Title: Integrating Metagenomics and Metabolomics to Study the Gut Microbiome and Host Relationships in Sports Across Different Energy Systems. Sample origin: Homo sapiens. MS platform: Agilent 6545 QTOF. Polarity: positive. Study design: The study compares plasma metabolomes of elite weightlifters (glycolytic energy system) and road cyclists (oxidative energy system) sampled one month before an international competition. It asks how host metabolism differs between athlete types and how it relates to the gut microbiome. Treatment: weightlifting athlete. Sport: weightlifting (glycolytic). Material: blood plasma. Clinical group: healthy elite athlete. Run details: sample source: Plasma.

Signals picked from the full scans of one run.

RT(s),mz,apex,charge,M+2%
1031,772.620,8.1e3,-,-
1031,597.450,7.4e3,1,-
1031,557.456,7.2e3,1,-
1031,565.404,7.1e3,-,-
1031,564.397,5.3e3,-,-
1031,725.557,5.1e3,-,-
1031,751.568,4.9e3,-,-
1031,814.574,4.5e3,1,-
1031,833.646,4.3e3,-,-
1031,834.653,3.7e3,-,-
1031,818.511,3.5e3,-,-
1031,828.610,3.1e3,1,-
1031,799.656,2.7e3,-,-
1031,824.613,2.7e3,-,-
1031,695.510,2.5e3,-,-
1031,740.548,2.4e3,-,-
1031,820.522,2.3e3,-,-
1031,723.538,2.3e3,-,-
1031,626.218,2.2e3,-,-
1031,753.564,2.1e3,-,-
1031,800.542,2.0e3,-,-
1031,549.451,1.9e3,-,-
1031,825.655,1.9e3,-,-
1031,849.554,1.8e3,-,-
1031,357.068,1.6e3,-,-
1032,299.351,6.7e3,-,-
1032,798.611,6.6e3,-,-
1032,1075.307,2.9e3,-,-
1032,575.502,2.8e3,-,-
1032,805.617,2.5e3,-,-
1032,803.594,2.3e3,-,-
1032,848.656,2.0e3,-,-
1032,809.742,1.9e3,-,-
1033,816.642,2.7e3,-,-
1033,538.539,2.6e3,-,-
1033,720.590,2.2e3,-,-
1033,888.487,1.8e3,-,-
1034,401.343,3.4e3,-,-
1034,584.476,2.0e3,-,-
1034,541.460,1.9e3,-,-
1034,776.616,1.8e3,-,-
1034,685.204,1.8e3,-,-
1034,139.112,1.6e3,-,-
1035,586.453,4.2e3,-,-
1035,1036.780,3.4e3,2,-
1035,283.264,2.6e3,-,-
1035,315.254,2.4e3,-,-
1035,791.624,2.3e3,-,-
1036,537.537,5.7e3,-,-
1036,338.378,4.7e3,-,-
1036,902.463,3.7e3,-,-
1036,535.378,3.5e3,-,-
1036,866.501,2.8e3,-,-
1036,163.148,2.3e3,-,-
1036,59.049,2.3e3,-,-
1036,559.516,2.3e3,-,-
1036,880.327,2.0e3,-,-
1037,429.373,4.6e3,-,-
1037,1073.309,4.2e3,-,-
1037,886.525,3.8e3,-,-
1037,445.369,3.2e3,-,-
1037,986.256,2.9e3,-,-
1037,105.070,1.8e3,-,-
1037,800.674,1.6e3,-,-
1038,664.625,7.6e3,1,-
1038,451.377,3.9e3,-,-
1038,1059.295,3.1e3,-,-
1038,533.453,3.1e3,-,-
1038,696.647,2.8e3,-,-
1038,184.087,2.5e3,-,-
1038,591.430,2.4e3,-,-
1038,934.880,2.2e3,-,-
1038,953.706,2.0e3,-,-
1039,563.468,8.1e3,1,-
1039,984.258,7.1e3,-,-
1039,360.363,3.9e3,-,-
1039,573.451,3.6e3,-,-
1039,1054.297,3.5e3,1,-
1039,910.518,3.1e3,-,-
1039,898.464,3.0e3,-,-
1039,445.121,2.7e3,-,-
1039,901.806,2.6e3,-,-
1039,728.523,2.5e3,-,-
1039,854.655,2.5e3,-,-
1039,748.610,2.2e3,-,-
1039,934.518,2.1e3,-,-
1039,1076.306,2.1e3,-,-
1039,903.465,2.1e3,-,-
1040,571.493,2.9e3,-,-
1041,93.034,8.1e3,-,-
1041,121.040,7.8e3,-,-
1041,279.160,7.6e3,-,-
1041,896.452,5.0e3,-,-
1041,425.364,3.3e3,-,-
1041,895.004,2.3e3,-,-
1041,885.513,2.1e3,-,-
1041,854.700,2.0e3,-,-
1041,823.760,1.9e3,-,-
1041,212.238,1.6e3,-,-
1042,745.560,5.5e3,-,-
1042,601.480,3.1e3,-,-
1042,849.774,2.8e3,-,-
1042,719.538,2.5e3,-,-
1042,720.553,1.9e3,-,-
1042,716.558,1.8e3,-,-
1042,876.562,1.7e3,-,-
1043,405.373,8.5e3,-,-
1043,516.425,7.6e3,1,-
1043,253.253,4.8e3,-,-
1043,910.274,3.2e3,-,-
1043,613.524,2.7e3,-,-
1043,721.586,2.5e3,-,-
1043,924.482,2.2e3,-,-
1043,851.789,2.1e3,-,-
1043,299.258,2.1e3,-,-
1043,981.278,2.1e3,-,-
1043,719.578,1.8e3,-,-
1043,531.441,1.7e3,-,-
1044,393.298,5.9e3,-,-
1044,924.271,4.3e3,1,74
1044,949.470,3.6e3,-,-
1044,355.285,3.2e3,-,-
1044,1057.296,3.1e3,-,-
1044,974.481,2.8e3,-,-
1044,824.767,2.5e3,-,-
1044,636.466,2.4e3,-,-
1044,794.720,2.1e3,-,-
1044,816.704,1.7e3,-,-
1045,906.494,8.5e3,1,-
1045,982.260,8.4e3,1,-
1045,101.060,8.2e3,-,-
1045,371.317,7.3e3,-,-
1045,909.512,6.2e3,-,-
1045,111.044,5.7e3,-,-
1045,740.641,3.7e3,-,-
1045,228.269,3.3e3,-,-
1045,1058.792,2.7e3,-,-
1045,854.625,2.5e3,-,-
1045,826.561,2.1e3,-,-
1045,892.797,2.1e3,-,-
1045,575.496,2.0e3,-,-
1045,898.783,2.0e3,-,-
1045,968.717,1.8e3,-,-
1046,807.633,8.3e3,-,-
1046,601.528,6.1e3,1,-
1046,1074.307,4.2e3,-,-
1046,876.801,2.8e3,-,-
1046,928.478,2.5e3,-,-
1046,778.690,2.4e3,-,-
1046,227.201,2.3e3,-,-
1046,888.484,2.0e3,-,-
1046,880.666,2.0e3,-,-
1046,890.806,1.9e3,-,-
1046,933.512,1.9e3,-,-
1046,846.635,1.8e3,-,-
1047,312.327,8.4e3,-,-
1047,284.332,6.6e3,-,-
1047,948.467,6.1e3,-,-
1047,985.257,4.5e3,-,-
1047,1072.308,4.2e3,-,-
1047,950.478,3.8e3,1,-
1047,862.787,3.6e3,-,-
1047,566.412,3.2e3,-,-
1047,454.375,2.9e3,-,-
1047,799.634,2.2e3,-,-
1047,868.515,2.2e3,-,-
1047,957.016,2.2e3,-,-
1047,887.530,2.1e3,-,-
1047,831.631,1.7e3,-,-
1048,589.445,4.9e3,-,-
1048,766.691,3.8e3,-,-
1048,878.474,2.6e3,-,-
1048,842.617,2.6e3,-,-
1048,802.249,2.4e3,-,-
1048,1059.795,2.2e3,-,-
1048,830.602,2.1e3,-,-
1049,561.488,4.7e3,1,-
1049,545.418,4.3e3,1,-
1050,718.534,4.0e3,-,-
1050,848.772,3.9e3,-,-
1050,822.755,3.8e3,1,-
1050,850.785,3.2e3,-,-
1051,429.089,7.8e3,1,-
1051,297.083,6.5e3,-,-
1051,503.108,5.8e3,-,-
1051,782.188,5.5e3,-,-
1051,1056.297,4.9e3,-,-
1051,908.274,4.0e3,-,-
1051,656.512,3.6e3,-,-
1051,71.086,3.3e3,-,-
1051,599.411,3.3e3,-,-
1051,447.346,3.2e3,-,-
1051,225.043,3.2e3,-,-
1051,797.162,3.1e3,1,78
1051,81.070,3.1e3,-,-
1051,600.467,3.0e3,-,-
1051,741.644,2.6e3,-,-
1051,431.353,2.6e3,-,-
1051,863.791,2.5e3,-,-
1051,207.032,2.5e3,-,-
1051,874.787,2.4e3,-,-
1051,571.435,2.3e3,-,-
1051,129.018,2.0e3,-,-
1052,111.117,7.4e3,-,-
1052,1000.790,7.1e3,1,-
1052,741.195,6.8e3,1,62
1052,121.101,6.8e3,-,-
1052,100.076,6.4e3,-,-
1052,149.132,6.3e3,-,-
1052,123.117,6.1e3,-,-
1052,519.139,5.8e3,1,-
1052,95.086,5.7e3,-,-
1052,107.086,5.6e3,-,-
1052,139.112,5.4e3,-,-
1052,55.054,5.3e3,-,-
1052,360.325,5.2e3,-,-
1052,537.395,5.0e3,1,-
1052,57.070,4.9e3,-,-
1052,83.086,4.9e3,-,-
1052,111.080,4.7e3,-,-
1052,163.148,4.1e3,-,-
1052,97.065,3.6e3,-,-
1052,679.432,3.2e3,-,-
1052,591.431,2.6e3,-,-
1052,699.596,2.4e3,-,-
1052,212.237,2.2e3,-,-
1053,599.465,4.1e3,-,-
1053,532.441,4.1e3,-,-
1053,804.249,2.0e3,-,-
1054,888.803,7.1e3,1,-
1054,515.414,5.8e3,-,-
1054,900.803,3.6e3,-,-
1054,909.276,3.4e3,-,-
1054,271.320,3.3e3,-,-
1054,265.253,2.7e3,-,-
1054,230.248,2.3e3,-,-
1054,790.689,2.3e3,-,-
1054,135.044,2.1e3,-,-
1054,841.487,1.9e3,-,-
1054,543.401,1.8e3,-,-
1055,628.376,8.3e3,1,-
1055,398.343,4.4e3,-,-
1055,592.464,2.6e3,-,-
1055,778.694,2.1e3,-,-
1055,458.348,1.9e3,-,-
1055,1058.292,1.6e3,-,-
1056,764.526,8.4e3,1,-
1056,883.496,6.8e3,-,-
1056,754.570,3.6e3,-,-
1056,748.037,2.7e3,2,-
1056,399.251,2.6e3,-,-
1056,298.380,2.3e3,-,-
1056,888.482,2.0e3,-,-
1057,711.543,6.3e3,1,-
1057,517.388,3.8e3,-,-
1057,726.548,2.6e3,-,-
1057,799.646,2.4e3,-,-
1057,612.517,1.9e3,-,-
1057,867.539,1.9e3,-,-
1058,347.178,6.3e3,-,-
1058,481.285,3.8e3,-,-
1058,976.495,3.1e3,-,-
1058,279.094,2.9e3,-,-
1058,726.025,2.8e3,-,-
1058,840.586,2.4e3,-,-
1058,720.551,2.1e3,-,-
1058,885.512,1.9e3,-,-
1059,798.633,6.8e3,-,-
1059,305.304,5.3e3,-,-
1059,621.499,4.4e3,-,-
1059,682.636,4.0e3,-,-
1059,836.669,3.0e3,1,-
1059,633.451,2.2e3,-,-
1059,857.584,2.1e3,-,-
1059,890.495,1.7e3,-,-
1059,980.280,1.6e3,-,-
1060,773.624,5.0e3,-,-
1060,865.528,2.7e3,-,-
1060,800.667,2.7e3,-,-
1060,107.049,2.7e3,-,-
1060,710.543,2.3e3,-,-
1060,722.586,2.3e3,-,-
1060,741.527,1.9e3,-,-
1060,909.543,1.8e3,-,-
1061,597.508,7.2e3,1,-
1061,790.619,7.1e3,-,-
1061,822.636,7.0e3,-,-
1061,776.577,2.6e3,-,-
1061,670.470,2.3e3,-,-
1061,866.519,2.1e3,-,-
1061,854.699,2.1e3,-,-
1062,807.631,8.4e3,-,-
1062,751.569,4.6e3,-,-
1062,703.509,4.4e3,2,-
1062,824.650,3.2e3,-,-
1062,751.611,2.2e3,-,-
1062,719.537,2.1e3,-,-
1063,814.687,6.4e3,-,-
1063,789.562,6.3e3,-,-
1063,825.560,5.4e3,-,-
1063,519.139,5.1e3,1,40
1063,752.563,4.3e3,-,-
1063,839.635,3.8e3,-,-
1063,578.487,3.1e3,-,-
1063,848.649,2.4e3,-,-
1063,823.602,2.3e3,-,-
1064,595.495,7.6e3,1,-
1064,814.573,3.9e3,-,-
1064,765.561,3.3e3,-,-
1064,681.997,3.0e3,-,-
1064,835.662,2.6e3,-,-
1064,818.512,2.5e3,-,-
1064,223.064,2.2e3,-,-
1064,846.546,2.1e3,-,-
1064,505.104,2.1e3,-,-
1064,675.541,2.0e3,-,-
1064,540.163,1.6e3,-,-
1065,830.568,8.5e3,-,-
1065,823.543,5.3e3,-,-
1065,149.036,5.1e3,-,-
1065,823.639,3.9e3,-,-
1065,850.560,3.0e3,1,-
1065,777.580,2.6e3,-,-
1065,504.109,2.5e3,-,-
1065,773.522,2.0e3,-,-
1066,838.631,6.9e3,-,-
1066,391.285,6.6e3,-,-
1066,856.716,3.1e3,-,-
1066,872.542,2.5e3,-,-
1066,830.622,2.3e3,-,-
1066,860.614,2.2e3,-,-
1066,795.719,2.0e3,-,-
1066,874.554,1.9e3,-,-
1066,792.706,1.7e3,-,-
1067,764.557,6.4e3,-,-
1067,905.481,4.8e3,-,-
1067,834.653,3.7e3,-,-
1067,849.551,3.3e3,-,-
1067,539.165,3.3e3,-,-
1067,824.616,3.2e3,-,-
1067,876.568,3.0e3,-,-
1067,924.483,2.7e3,-,-
1067,764.635,2.7e3,-,-
1067,922.470,2.4e3,-,-
1067,774.654,2.4e3,-,-
1067,831.627,2.2e3,-,-
1067,921.468,2.0e3,-,-
1068,747.607,5.3e3,1,-
1068,815.694,3.0e3,-,-
1068,796.736,2.6e3,-,-
1068,752.609,2.5e3,-,-
1068,850.668,2.5e3,-,-
1068,723.543,2.4e3,-,-
1068,184.099,2.3e3,-,-
1068,802.686,2.2e3,-,-
1068,826.600,2.2e3,-,-
1068,744.707,1.9e3,-,-
1068,859.600,1.9e3,-,-
1068,749.551,1.8e3,-,-
1069,253.253,7.7e3,-,-
1069,816.591,7.2e3,1,-
1069,659.482,4.7e3,2,-
1069,97.101,3.2e3,-,-
1069,826.561,3.1e3,-,-
1069,753.565,3.1e3,-,-
1069,753.522,2.1e3,-,-
1069,591.460,2.0e3,-,-
1070,757.619,7.4e3,-,-
1070,904.479,7.1e3,-,-
1070,635.463,7.1e3,1,-
1070,312.327,5.8e3,-,-
1070,840.639,2.7e3,-,-
1070,720.588,2.5e3,-,-
1070,846.540,2.1e3,-,-
1070,745.684,1.6e3,-,-
1071,263.237,5.3e3,-,-
1071,299.259,5.0e3,-,-
1071,748.584,3.1e3,-,-
1071,816.638,3.0e3,-,-
1071,184.089,2.7e3,-,-
1071,733.605,2.6e3,-,-
1071,801.683,2.6e3,-,-
1071,740.556,2.5e3,-,-
1071,728.577,2.2e3,-,-
1071,838.669,2.1e3,-,-
1071,752.676,2.1e3,-,-
1071,736.570,2.0e3,-,-
1071,245.227,2.0e3,-,-
1072,798.607,6.2e3,-,-
1072,317.270,4.6e3,-,-
1072,774.632,4.0e3,-,-
1072,748.573,3.5e3,-,-
1072,117.091,2.5e3,-,-
1072,825.654,2.2e3,-,-
1072,706.583,2.1e3,-,-
1072,762.717,2.0e3,-,-
1073,637.470,7.2e3,2,-
1073,800.539,4.7e3,-,-
1073,125.000,3.9e3,-,-
1073,753.582,3.6e3,-,-
